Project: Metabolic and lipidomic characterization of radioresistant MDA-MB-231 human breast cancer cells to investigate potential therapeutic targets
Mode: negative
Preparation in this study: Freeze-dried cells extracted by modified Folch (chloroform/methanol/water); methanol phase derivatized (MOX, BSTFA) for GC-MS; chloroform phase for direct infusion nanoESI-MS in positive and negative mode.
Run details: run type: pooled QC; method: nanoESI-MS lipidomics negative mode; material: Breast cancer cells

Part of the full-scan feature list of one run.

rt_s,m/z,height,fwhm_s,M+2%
81,1041.3,3.6e3,5,-
81,630.9,3.5e3,8,-
81,863.7,6.6e3,7,-
81,576.1,5.3e3,5,-
81,556.8,4.7e3,7,-
81,551.2,3.6e3,4,-
81,1062.4,3.2e3,15,-
81,599.0,2.8e3,2,-
82,818.4,6.2e3,4,-
82,595.6,4.0e3,1,-
82,588.6,3.7e3,2,-
82,774.5,3.2e3,4,-
82,639.7,2.8e3,2,-
82,1088.9,2.8e3,4,-
82,785.0,6.3e3,8,-
82,790.3,5.3e3,8,-
82,776.6,3.8e3,5,-
82,757.5,3.5e3,8,-
82,622.1,3.3e3,2,-
82,617.9,3.2e3,4,-
82,746.5,2.9e3,10,-
82,582.3,6.7e3,5,-
82,550.2,4.5e3,10,-
82,833.5,4.2e3,6,-
82,558.0,3.6e3,1,-
82,750.6,3.5e3,6,-
82,774.5,3.5e3,4,-
82,1013.5,2.8e3,6,-
82,641.1,2.8e3,8,-
82,602.0,2.8e3,7,-
82,593.4,5.6e3,3,-
82,832.3,3.7e3,23,-
82,549.1,3.3e3,11,-
82,576.5,3.3e3,1,-
82,623.1,3.3e3,5,-
82,512.0,3.2e3,2,-
82,749.6,3.0e3,2,-
82,747.7,7.3e3,2,-
82,789.5,7.0e3,3,-
82,567.4,5.1e3,5,-
82,540.2,4.6e3,4,-
82,615.4,4.2e3,3,-
82,599.9,3.6e3,9,-
82,598.1,3.6e3,11,-
82,599.4,3.0e3,6,-
82,1030.3,2.8e3,3,-
82,568.2,7.2e3,7,-
82,611.3,6.5e3,11,-
82,566.7,5.5e3,2,-
82,560.4,5.1e3,3,-
82,580.6,4.1e3,5,-
82,883.6,3.3e3,6,-
82,1011.4,2.9e3,2,-
82,561.5,7.2e3,4,-
82,582.0,4.9e3,7,-
82,719.5,4.8e3,5,-
82,550.5,4.8e3,2,-
82,576.1,4.7e3,3,-
82,806.5,4.2e3,2,-
82,805.7,3.9e3,12,-
82,722.5,3.9e3,11,-
82,642.1,3.1e3,9,-
82,721.6,2.9e3,4,-
83,565.7,6.4e3,1,-
83,761.2,6.3e3,7,-
83,557.0,5.1e3,5,-
83,616.9,4.1e3,8,-
83,783.9,3.8e3,3,-
83,834.6,3.7e3,6,-
83,750.6,3.7e3,6,-
83,1042.6,3.3e3,10,-
83,759.2,6.2e3,6,-
83,606.4,3.3e3,1,-
83,837.5,3.1e3,5,-
83,1069.0,3.0e3,4,-
83,716.6,3.0e3,9,-
83,764.5,2.8e3,5,-
83,606.9,5.8e3,14,-
83,614.0,4.9e3,9,-
83,591.1,4.4e3,11,-
83,804.3,3.6e3,4,-
83,775.7,4.1e3,5,-
83,1038.6,3.3e3,6,-
83,1085.1,3.1e3,14,-
83,578.0,6.9e3,8,-
83,818.4,5.8e3,5,-
83,1066.9,4.6e3,7,-
83,590.1,5.7e3,8,-
83,888.6,5.0e3,4,-
83,783.9,4.1e3,5,-
83,540.3,3.6e3,2,-
83,761.3,6.5e3,13,-
83,568.4,4.5e3,1,-
83,789.8,4.4e3,1,-
83,776.6,4.0e3,5,-
83,575.7,3.9e3,2,-
83,1068.8,3.6e3,8,-
83,1088.6,3.3e3,4,-
83,635.9,2.9e3,8,-
84,747.5,7.3e3,2,-
